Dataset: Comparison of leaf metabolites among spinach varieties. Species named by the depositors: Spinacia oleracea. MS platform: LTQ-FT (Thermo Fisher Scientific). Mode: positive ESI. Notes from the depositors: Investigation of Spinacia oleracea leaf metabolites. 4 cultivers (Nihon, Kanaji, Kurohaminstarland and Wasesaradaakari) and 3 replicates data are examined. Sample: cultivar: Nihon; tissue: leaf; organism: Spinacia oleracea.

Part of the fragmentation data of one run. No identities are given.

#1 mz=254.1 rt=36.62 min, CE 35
- 152.1/1.000
- 151.1/0.944
- 225.1/0.132
- 240.2/0.080
- 226.0/0.076
- 238.5/0.064
- 129.5/0.061
- 153.1/0.059
- 130.3/0.058
- 239.2/0.046

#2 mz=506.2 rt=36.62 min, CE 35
- 263.4/1.000
- 253.1/0.632
- 254.2/0.462
- 307.3/0.160
- 425.3/0.114
- 293.2/0.102
- 447.3/0.095
- 275.2/0.087
- 290.2/0.070
- 289.1/0.063

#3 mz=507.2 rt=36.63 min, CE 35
- 263.4/1.000
- 254.1/0.506
- 331.3/0.430
- 253.2/0.297
- 255.2/0.173
- 447.0/0.153
- 380.1/0.127
- 441.1/0.122
- 488.3/0.113
- 358.3/0.099

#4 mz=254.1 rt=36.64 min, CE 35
- 151.3/1.000
- 152.3/0.419
- 129.2/0.128
- 239.2/0.089
- 225.4/0.087
- 198.3/0.058
- 238.1/0.051
- 167.1/0.046
- 180.2/0.043
- 120.2/0.036

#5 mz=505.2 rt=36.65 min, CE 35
- 253.2/1.000
- 329.2/0.916
- 358.3/0.174
- 486.8/0.167
- 496.3/0.145
- 462.3/0.137
- 488.1/0.123
- 455.7/0.102
- 452.2/0.099
- 459.3/0.094

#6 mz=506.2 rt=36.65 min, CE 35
- 263.2/1.000
- 330.2/0.545
- 253.1/0.362
- 254.1/0.356
- 436.3/0.268
- 425.1/0.265
- 395.0/0.203
- 381.3/0.131
- 447.1/0.128
- 425.9/0.118

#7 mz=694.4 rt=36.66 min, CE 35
- 353.2/1.000
- 514.4/0.247
- 497.0/0.187
- 335.4/0.186
- 659.3/0.181
- 676.6/0.158
- 243.3/0.119
- 261.2/0.109
- 375.2/0.095
- 342.6/0.090

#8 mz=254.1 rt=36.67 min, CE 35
- 151.1/1.000
- 152.1/0.388
- 239.2/0.141
- 129.2/0.114
- 198.4/0.106
- 238.1/0.076
- 168.3/0.071
- 179.1/0.069
- 226.3/0.064
- 153.1/0.057

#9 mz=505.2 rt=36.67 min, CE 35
- 253.1/1.000
- 329.1/0.175
- 487.3/0.068
- 417.3/0.038
- 426.9/0.033
- 325.2/0.031

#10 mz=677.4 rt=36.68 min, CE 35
- 515.1/1.000
- 659.0/0.795
- 545.1/0.616
- 425.2/0.530
- 643.3/0.294
- 530.8/0.237
- 489.3/0.208
- 470.0/0.192
- 522.1/0.152
- 505.1/0.140

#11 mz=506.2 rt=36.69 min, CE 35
- 253.2/1.000
- 254.1/0.683
- 496.9/0.501
- 425.0/0.427
- 330.0/0.399
- 379.8/0.312
- 477.7/0.299
- 443.1/0.281
- 354.2/0.234
- 492.1/0.168

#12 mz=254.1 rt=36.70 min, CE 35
- 151.2/1.000
- 152.1/0.323
- 238.1/0.144
- 239.2/0.140
- 129.3/0.091
- 197.1/0.072
- 226.1/0.060
- 130.2/0.051
- 225.2/0.048
- 180.2/0.036

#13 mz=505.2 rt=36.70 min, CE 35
- 329.1/1.000
- 253.1/0.267
- 495.6/0.136
- 420.5/0.127
- 347.3/0.095
- 358.2/0.089
- 487.2/0.075
- 445.7/0.071
- 496.3/0.067
- 459.1/0.061

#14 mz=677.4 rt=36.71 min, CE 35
- 595.8/1.000
- 659.2/0.937
- 498.8/0.764
- 625.5/0.714
- 347.1/0.707
- 486.8/0.580
- 448.4/0.523
- 557.5/0.472
- 656.2/0.444
- 507.3/0.443

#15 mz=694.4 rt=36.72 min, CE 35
- 659.1/1.000
- 514.4/0.775
- 353.1/0.754
- 515.0/0.308
- 662.1/0.297
- 512.7/0.217
- 505.3/0.185
- 602.6/0.170
- 255.1/0.170
- 633.4/0.140

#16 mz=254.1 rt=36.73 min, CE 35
- 151.1/1.000
- 152.2/0.293
- 238.1/0.169
- 239.2/0.113
- 129.3/0.105
- 225.3/0.080
- 179.2/0.074
- 226.3/0.066
- 180.2/0.046
- 103.1/0.039

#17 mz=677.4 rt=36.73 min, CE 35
- 566.9/1.000
- 658.6/0.434
- 596.4/0.333
- 466.6/0.248
- 613.4/0.189
- 221.2/0.165
- 635.1/0.135
- 633.3/0.132
- 645.4/0.130
- 334.9/0.115

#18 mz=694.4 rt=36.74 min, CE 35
- 353.2/1.000
- 659.2/0.686
- 514.4/0.568
- 427.1/0.239
- 497.5/0.236
- 609.9/0.214
- 515.1/0.210
- 442.9/0.189
- 290.3/0.179
- 243.2/0.175

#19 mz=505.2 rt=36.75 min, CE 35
- 329.2/1.000
- 253.2/0.730
- 459.1/0.419
- 446.2/0.233
- 455.7/0.185
- 488.2/0.172
- 424.3/0.151
- 487.0/0.145
- 485.2/0.129
- 376.2/0.114

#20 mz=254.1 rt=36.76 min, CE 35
- 151.1/1.000
- 152.1/0.474
- 239.1/0.128
- 167.5/0.059
- 226.0/0.053
- 225.1/0.045
- 130.2/0.038
- 170.2/0.036
- 238.1/0.035
- 129.1/0.034

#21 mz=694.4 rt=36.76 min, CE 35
- 353.2/1.000
- 335.3/0.600
- 673.0/0.472
- 654.4/0.455
- 676.3/0.403
- 662.2/0.351
- 419.7/0.350
- 514.7/0.262
- 497.5/0.229
- 648.1/0.211

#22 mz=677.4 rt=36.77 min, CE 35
- 424.7/1.000
- 391.1/0.842
- 623.5/0.617
- 578.2/0.602
- 658.7/0.579
- 659.7/0.571
- 448.4/0.565
- 606.2/0.560
- 297.9/0.538
- 381.3/0.515

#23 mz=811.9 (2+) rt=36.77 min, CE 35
- 737.4/1.000
- 681.0/0.449
- 736.7/0.285
- 680.2/0.260
- 788.9/0.171
- 666.7/0.142
- 1166.5/0.134
- 723.5/0.108
- 1165.5/0.098
- 794.4/0.096

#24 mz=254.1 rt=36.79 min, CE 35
- 151.1/1.000
- 152.1/0.233
- 238.2/0.127
- 129.2/0.086
- 239.2/0.077
- 225.2/0.054
- 226.2/0.045
- 130.2/0.041
- 179.2/0.033
- 185.1/0.031

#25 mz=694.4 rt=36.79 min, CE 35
- 353.1/1.000
- 556.0/0.905
- 346.9/0.618
- 676.6/0.566
- 484.9/0.559
- 662.1/0.490
- 514.7/0.345
- 513.9/0.331
- 608.6/0.298
- 687.4/0.234

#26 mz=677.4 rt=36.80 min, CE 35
- 425.2/1.000
- 338.7/0.803
- 661.9/0.696
- 660.2/0.551
- 659.4/0.520
- 601.2/0.497
- 514.9/0.411
- 433.1/0.310
- 255.5/0.305
- 631.9/0.301

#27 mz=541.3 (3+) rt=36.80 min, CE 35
- 736.5/1.000
- 491.3/0.109
- 509.7/0.107
- 679.9/0.058
- 525.7/0.057
- 497.8/0.033

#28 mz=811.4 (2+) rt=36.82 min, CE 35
- 736.8/1.000
- 680.3/0.539
- 737.4/0.266
- 788.5/0.244
- 666.4/0.221
- 1165.6/0.196
- 723.0/0.170
- 793.7/0.144
- 680.9/0.127
- 1222.5/0.072

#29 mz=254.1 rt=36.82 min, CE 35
- 151.1/1.000
- 152.2/0.276
- 238.1/0.187
- 129.2/0.118
- 226.2/0.075
- 239.1/0.074
- 251.1/0.051
- 225.2/0.045
- 167.2/0.040
- 185.1/0.039

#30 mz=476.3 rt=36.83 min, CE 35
- 335.3/1.000
- 458.2/0.038

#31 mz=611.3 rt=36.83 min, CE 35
- 450.3/1.000
- 399.3/0.870
- 449.2/0.680
- 398.3/0.624
- 579.3/0.427
- 397.3/0.336
- 448.3/0.194
- 437.2/0.136
- 367.3/0.130
- 196.3/0.109

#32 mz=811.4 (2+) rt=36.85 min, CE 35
- 736.7/1.000
- 680.2/0.480
- 737.5/0.303
- 680.9/0.208
- 788.5/0.197
- 1165.5/0.184
- 666.3/0.148
- 1222.5/0.113
- 722.8/0.111
- 793.5/0.104

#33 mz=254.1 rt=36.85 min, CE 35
- 151.1/1.000
- 152.2/0.493
- 238.0/0.146
- 239.1/0.142
- 129.3/0.081
- 225.2/0.067
- 226.1/0.056
- 130.3/0.054
- 186.2/0.050
- 198.0/0.046

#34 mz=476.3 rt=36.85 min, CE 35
- 335.2/1.000
- 458.2/0.036

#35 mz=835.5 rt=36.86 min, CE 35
- 802.9/1.000
- 794.0/0.439
- 803.5/0.333
- 752.8/0.323
- 696.2/0.278
- 817.7/0.218
- 682.5/0.195
- 696.9/0.177
- 472.3/0.137
- 811.5/0.112

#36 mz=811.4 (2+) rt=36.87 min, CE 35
- 736.8/1.000
- 680.4/0.636
- 788.5/0.211
- 737.5/0.194
- 1165.5/0.190
- 666.2/0.164
- 722.8/0.134
- 793.6/0.133
- 728.0/0.079
- 1222.5/0.076

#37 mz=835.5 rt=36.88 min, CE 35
- 802.8/1.000
- 696.6/0.591
- 753.0/0.438
- 682.3/0.341
- 793.9/0.313
- 753.6/0.246
- 752.2/0.236
- 794.6/0.236
- 804.0/0.231
- 695.7/0.169

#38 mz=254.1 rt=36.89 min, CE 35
- 151.1/1.000
- 152.2/0.217
- 129.2/0.118
- 238.2/0.118
- 225.1/0.082
- 239.2/0.069
- 130.2/0.039
- 226.2/0.034

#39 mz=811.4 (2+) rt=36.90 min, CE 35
- 736.8/1.000
- 680.3/0.672
- 737.4/0.286
- 1165.6/0.199
- 722.7/0.142
- 788.3/0.137
- 666.2/0.125
- 1164.6/0.104
- 788.9/0.097
- 793.6/0.088

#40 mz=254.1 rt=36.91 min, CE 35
- 151.1/1.000
- 152.2/0.333
- 238.1/0.151
- 226.2/0.083
- 225.3/0.076
- 239.1/0.064
- 129.2/0.056
- 180.1/0.053
- 198.3/0.051
- 197.2/0.048

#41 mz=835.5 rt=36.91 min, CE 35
- 803.0/1.000
- 696.2/0.639
- 752.7/0.437
- 794.0/0.242
- 738.6/0.138
- 804.0/0.130
- 753.4/0.129
- 818.0/0.107
- 743.7/0.089
- 794.8/0.089

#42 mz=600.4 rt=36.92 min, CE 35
- 508.3/1.000
- 582.4/0.709
- 507.2/0.446
- 581.4/0.337
- 221.1/0.151
- 564.4/0.146
- 233.2/0.081
- 222.2/0.076
- 378.3/0.072
- 281.2/0.067

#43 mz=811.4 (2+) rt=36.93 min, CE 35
- 736.8/1.000
- 680.2/0.593
- 737.4/0.284
- 1165.6/0.192
- 722.9/0.165
- 788.3/0.150
- 681.0/0.148
- 666.1/0.142
- 1164.7/0.117
- 728.1/0.100

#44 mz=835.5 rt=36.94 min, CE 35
- 802.8/1.000
- 752.8/0.699
- 696.3/0.624
- 794.6/0.311
- 817.6/0.284
- 803.8/0.202
- 753.5/0.194
- 793.8/0.192
- 818.3/0.136
- 744.0/0.096

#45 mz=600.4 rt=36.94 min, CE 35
- 508.3/1.000
- 582.4/0.584
- 507.3/0.313
- 581.3/0.182
- 221.3/0.103
- 564.4/0.100
- 442.4/0.061
- 209.2/0.057
- 222.3/0.050
- 282.3/0.048

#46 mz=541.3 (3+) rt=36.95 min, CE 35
- 736.5/1.000
- 491.3/0.093
- 509.6/0.085
- 525.6/0.065
- 679.9/0.055
- 497.9/0.050
- 737.4/0.041

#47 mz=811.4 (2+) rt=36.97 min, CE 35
- 736.9/1.000
- 680.5/0.447
- 666.3/0.164
- 1165.6/0.148
- 722.9/0.144
- 788.3/0.137
- 793.6/0.116
- 679.9/0.110
- 1166.6/0.054
- 728.0/0.054

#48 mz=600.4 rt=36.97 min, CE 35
- 508.3/1.000
- 582.3/0.456
- 507.3/0.234
- 221.3/0.106
- 564.2/0.098
- 581.7/0.064
- 222.2/0.062
- 281.2/0.055
- 442.2/0.054
- 299.1/0.047

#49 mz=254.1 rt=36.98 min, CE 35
- 151.1/1.000
- 152.2/0.317
- 238.1/0.130
- 129.1/0.118
- 239.1/0.082
- 225.1/0.081
- 226.2/0.043
- 168.1/0.042
- 130.2/0.037
- 180.2/0.032

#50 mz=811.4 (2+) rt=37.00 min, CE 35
- 736.7/1.000
- 680.2/0.627
- 737.4/0.394
- 788.5/0.238
- 1165.5/0.223
- 723.1/0.183
- 666.2/0.160
- 681.0/0.141
- 793.5/0.131
- 1164.6/0.098

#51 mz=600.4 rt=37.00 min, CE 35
- 508.4/1.000
- 582.4/0.590
- 581.8/0.401
- 507.3/0.275
- 221.2/0.136
- 564.4/0.118
- 222.2/0.075
- 281.2/0.073
- 490.2/0.070
- 365.2/0.060

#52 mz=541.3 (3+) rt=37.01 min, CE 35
- 736.3/1.000
- 736.9/0.549
- 491.3/0.179
- 509.6/0.118
- 680.1/0.074
- 525.7/0.074
- 497.7/0.057
- 481.9/0.037
- 626.4/0.037
- 582.7/0.035

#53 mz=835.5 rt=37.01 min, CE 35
- 802.9/1.000
- 696.1/0.493
- 548.4/0.442
- 752.6/0.440
- 817.7/0.270
- 739.5/0.247
- 794.1/0.230
- 753.4/0.200
- 818.5/0.169
- 696.9/0.166

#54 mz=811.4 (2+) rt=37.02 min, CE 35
- 737.0/1.000
- 680.2/0.516
- 788.5/0.211
- 1165.5/0.194
- 736.4/0.188
- 681.0/0.170
- 722.8/0.150
- 666.6/0.121
- 793.7/0.109
- 1164.5/0.082

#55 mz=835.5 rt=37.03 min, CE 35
- 752.7/1.000
- 803.1/0.821
- 696.4/0.620
- 794.6/0.415
- 548.1/0.300
- 753.4/0.272
- 743.9/0.253
- 739.3/0.247
- 780.3/0.231
- 793.9/0.193

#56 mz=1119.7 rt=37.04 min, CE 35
- 1061.5/1.000
- 577.1/0.801
- 597.9/0.259

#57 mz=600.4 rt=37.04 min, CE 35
- 508.4/1.000
- 582.3/0.589
- 507.3/0.241
- 221.2/0.110
- 564.4/0.089
- 442.4/0.087
- 392.2/0.083
- 581.5/0.074
- 364.3/0.064
- 546.1/0.060

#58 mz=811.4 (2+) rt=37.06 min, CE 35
- 736.7/1.000
- 680.2/0.544
- 737.5/0.287
- 788.5/0.225
- 1165.5/0.186
- 680.9/0.159
- 722.8/0.157
- 666.2/0.130
- 793.7/0.094
- 1164.5/0.085

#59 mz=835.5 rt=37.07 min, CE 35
- 803.0/1.000
- 752.9/0.969
- 696.3/0.434
- 548.0/0.291
- 794.8/0.286
- 738.8/0.249
- 793.8/0.248
- 555.5/0.153
- 817.2/0.142
- 773.4/0.142

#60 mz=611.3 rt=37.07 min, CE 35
- 450.2/1.000
- 399.2/0.822
- 449.2/0.754
- 398.2/0.723
- 579.4/0.330
- 397.2/0.326
- 448.2/0.208
- 578.8/0.142
- 195.2/0.137
- 438.2/0.137

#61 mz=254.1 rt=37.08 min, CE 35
- 151.1/1.000
- 152.2/0.254
- 129.3/0.145
- 239.2/0.115
- 238.1/0.105
- 225.2/0.088
- 226.2/0.065
- 130.2/0.060
- 198.2/0.043
- 103.3/0.039

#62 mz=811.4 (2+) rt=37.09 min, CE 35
- 736.8/1.000
- 680.2/0.557
- 737.5/0.333
- 788.5/0.292
- 1165.5/0.166
- 723.1/0.148
- 666.2/0.143
- 681.0/0.131
- 1164.5/0.094
- 1222.5/0.080

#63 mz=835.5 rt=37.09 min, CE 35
- 803.0/1.000
- 752.8/0.612
- 794.6/0.259
- 817.8/0.245
- 696.6/0.245
- 793.7/0.238
- 803.8/0.232
- 749.1/0.162
- 826.2/0.130
- 714.7/0.105

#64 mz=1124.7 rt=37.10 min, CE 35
- 1066.5/1.000
- 1106.5/0.261
- 995.6/0.073

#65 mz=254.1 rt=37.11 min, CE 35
- 151.1/1.000
- 152.2/0.201
- 238.2/0.138
- 225.1/0.114
- 129.2/0.112
- 239.2/0.077
- 226.2/0.041
- 197.3/0.035
- 185.4/0.034

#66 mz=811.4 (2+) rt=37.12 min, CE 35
- 736.7/1.000
- 680.2/0.550
- 737.5/0.285
- 1165.6/0.214
- 788.3/0.182
- 723.0/0.161
- 680.9/0.159
- 666.2/0.153
- 1164.5/0.086
- 794.0/0.078

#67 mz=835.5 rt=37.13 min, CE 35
- 803.0/1.000
- 752.7/0.732
- 794.3/0.578
- 795.1/0.481
- 696.3/0.277
- 739.0/0.245
- 817.3/0.234
- 815.7/0.210
- 826.2/0.184
- 696.9/0.183

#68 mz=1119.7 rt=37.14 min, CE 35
- 497.4/1.000
- 570.8/0.748
- 834.5/0.612
- 1049.9/0.374
- 823.4/0.326
- 777.3/0.261
- 1018.3/0.197
- 906.6/0.196
- 795.0/0.147

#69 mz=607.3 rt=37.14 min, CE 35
- 395.2/1.000
- 363.2/0.092
- 396.2/0.066
- 575.2/0.030

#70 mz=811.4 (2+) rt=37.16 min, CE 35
- 736.8/1.000
- 680.4/0.568
- 737.4/0.250
- 788.5/0.234
- 1165.6/0.163
- 722.8/0.158
- 666.2/0.126
- 1164.6/0.103
- 793.8/0.096
- 1066.4/0.081

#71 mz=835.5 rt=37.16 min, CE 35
- 803.1/1.000
- 752.8/0.972
- 682.4/0.616
- 817.2/0.558
- 696.4/0.553
- 793.9/0.372
- 803.9/0.361
- 753.5/0.333
- 739.1/0.248
- 794.5/0.213

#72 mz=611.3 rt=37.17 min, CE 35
- 450.1/1.000
- 399.3/0.895
- 449.2/0.822
- 398.2/0.757
- 397.2/0.433
- 579.3/0.393
- 448.2/0.245
- 195.2/0.153
- 578.4/0.131
- 366.2/0.125

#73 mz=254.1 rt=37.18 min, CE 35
- 151.1/1.000
- 152.1/0.303
- 129.2/0.152
- 238.2/0.119
- 239.2/0.115
- 225.1/0.087
- 180.2/0.055
- 226.1/0.055
- 130.2/0.043
- 185.2/0.040

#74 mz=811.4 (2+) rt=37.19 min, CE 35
- 736.7/1.000
- 680.4/0.700
- 737.4/0.397
- 788.5/0.242
- 1165.6/0.188
- 666.2/0.144
- 722.8/0.125
- 1164.6/0.114
- 1222.5/0.096
- 1066.3/0.085

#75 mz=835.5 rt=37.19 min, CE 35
- 802.9/1.000
- 753.0/0.823
- 794.6/0.656
- 696.5/0.578
- 793.9/0.283
- 695.7/0.236
- 817.4/0.209
- 578.5/0.158
- 780.6/0.144
- 739.1/0.138

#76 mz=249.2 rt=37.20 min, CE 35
- 173.1/1.000
- 115.3/0.411
- 117.1/0.181
- 231.2/0.180
- 86.4/0.158
- 188.9/0.114
- 191.6/0.114
- 171.8/0.088
- 175.2/0.066
- 227.2/0.063

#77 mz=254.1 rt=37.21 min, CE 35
- 151.1/1.000
- 152.1/0.201
- 238.1/0.157
- 129.1/0.101
- 225.3/0.086
- 167.4/0.047
- 185.0/0.043
- 130.1/0.042
- 226.1/0.041
- 169.3/0.038

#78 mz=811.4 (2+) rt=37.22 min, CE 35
- 737.1/1.000
- 680.2/0.373
- 1165.5/0.146
- 788.3/0.142
- 681.0/0.127
- 736.3/0.115
- 722.7/0.102
- 666.3/0.098
- 1066.5/0.078
- 1164.5/0.067

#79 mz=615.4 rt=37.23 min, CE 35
- 523.4/1.000
- 597.3/0.579
- 221.2/0.133
- 579.4/0.107
- 505.2/0.083
- 389.2/0.076
- 509.3/0.061
- 429.3/0.059
- 287.2/0.055
- 417.2/0.052

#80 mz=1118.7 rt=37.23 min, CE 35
- 934.0/1.000
- 724.6/0.241

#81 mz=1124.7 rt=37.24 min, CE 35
- 1066.6/1.000
- 1106.6/0.327
- 1065.8/0.100
- 995.7/0.074
- 1038.6/0.047
- 1096.7/0.041

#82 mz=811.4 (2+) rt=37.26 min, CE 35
- 736.9/1.000
- 680.2/0.421
- 788.5/0.173
- 666.5/0.152
- 680.9/0.131
- 1165.5/0.130
- 723.0/0.092
- 793.4/0.084
- 1164.5/0.062
- 1066.4/0.062

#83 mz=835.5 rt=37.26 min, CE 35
- 803.0/1.000
- 817.1/0.289
- 794.5/0.223
- 682.5/0.219
- 795.4/0.219
- 696.3/0.192
- 753.1/0.190
- 697.0/0.104
- 738.7/0.103
- 548.0/0.103

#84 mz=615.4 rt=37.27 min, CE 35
- 523.3/1.000
- 597.3/0.522
- 221.1/0.122
- 579.3/0.101
- 389.2/0.088
- 505.2/0.080
- 557.3/0.073
- 509.3/0.056
- 541.2/0.051
- 287.2/0.043

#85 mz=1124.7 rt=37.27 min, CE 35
- 1066.6/1.000
- 1106.6/0.268
- 1066.0/0.208
- 995.6/0.085
- 1038.7/0.044
- 1096.7/0.044

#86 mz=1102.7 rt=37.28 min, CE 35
- 666.3/1.000
- 665.2/0.717
- 1084.5/0.479
- 648.2/0.265
- 1044.5/0.215
- 647.3/0.200
- 486.3/0.145
- 485.3/0.140
- 487.3/0.097
- 746.4/0.094

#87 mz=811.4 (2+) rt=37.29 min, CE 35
- 736.7/1.000
- 680.3/0.697
- 737.4/0.454
- 1165.6/0.190
- 666.4/0.180
- 788.3/0.153
- 1164.6/0.141
- 722.8/0.137
- 793.6/0.101
- 1222.6/0.100

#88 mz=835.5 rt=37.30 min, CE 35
- 752.8/1.000
- 696.4/0.513
- 802.6/0.418
- 803.4/0.413
- 794.5/0.334
- 548.4/0.282
- 682.4/0.274
- 817.1/0.186
- 795.3/0.152
- 817.9/0.137

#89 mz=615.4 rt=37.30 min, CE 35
- 523.3/1.000
- 597.4/0.582
- 221.1/0.152
- 579.4/0.100
- 557.4/0.094
- 389.3/0.084
- 505.4/0.078
- 509.2/0.053
- 541.3/0.053
- 289.2/0.049

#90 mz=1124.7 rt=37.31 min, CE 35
- 1066.6/1.000
- 1106.6/0.274
- 1065.9/0.129
- 995.7/0.077
- 1038.5/0.047
- 1096.7/0.040

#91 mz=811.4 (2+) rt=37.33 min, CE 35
- 736.7/1.000
- 680.2/0.506
- 737.4/0.282
- 1165.5/0.189
- 681.0/0.177
- 666.2/0.148
- 788.3/0.135
- 722.8/0.125
- 793.6/0.117
- 789.0/0.095

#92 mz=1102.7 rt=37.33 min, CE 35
- 666.3/1.000
- 665.3/0.791
- 1084.6/0.413
- 648.3/0.306
- 1044.3/0.224
- 486.3/0.200
- 647.3/0.172
- 892.5/0.164
- 485.3/0.159
- 607.5/0.120

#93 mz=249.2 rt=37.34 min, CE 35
- 173.2/1.000
- 86.3/0.506
- 231.2/0.215
- 115.2/0.209
- 117.3/0.136
- 237.2/0.130
- 175.0/0.100
- 221.1/0.094
- 219.9/0.082
- 183.0/0.081

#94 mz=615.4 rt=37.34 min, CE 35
- 523.2/1.000
- 597.3/0.548
- 221.2/0.109
- 579.3/0.101
- 505.3/0.095
- 429.3/0.064
- 287.2/0.060
- 509.4/0.059
- 389.3/0.055
- 557.4/0.051

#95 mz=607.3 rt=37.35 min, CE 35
- 395.2/1.000
- 363.2/0.079
- 396.2/0.068

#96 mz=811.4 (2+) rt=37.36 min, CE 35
- 736.9/1.000
- 680.2/0.428
- 788.5/0.191
- 1165.5/0.168
- 666.6/0.145
- 681.1/0.142
- 722.9/0.105
- 793.6/0.094
- 1164.5/0.086
- 1222.6/0.067

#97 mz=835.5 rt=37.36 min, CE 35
- 803.2/1.000
- 794.2/0.848
- 753.0/0.724
- 696.6/0.318
- 548.2/0.229
- 817.4/0.219
- 803.9/0.151
- 704.3/0.121
- 809.6/0.114
- 373.4/0.107

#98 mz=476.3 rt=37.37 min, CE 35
- 458.1/1.000
- 335.2/0.828
- 415.2/0.097
- 261.3/0.064

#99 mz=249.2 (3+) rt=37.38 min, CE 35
- 173.3/1.000
- 172.6/0.296
- 115.1/0.240
- 86.3/0.213
- 117.1/0.165
- 231.2/0.083
- 189.0/0.081
- 191.1/0.078
- 220.1/0.069
- 220.9/0.069

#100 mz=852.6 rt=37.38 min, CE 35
- 642.9/1.000
- 743.4/0.580
- 818.9/0.580
- 523.4/0.542
- 665.5/0.476
- 690.4/0.443
- 806.6/0.442
- 452.6/0.442
- 609.1/0.402
- 723.2/0.215
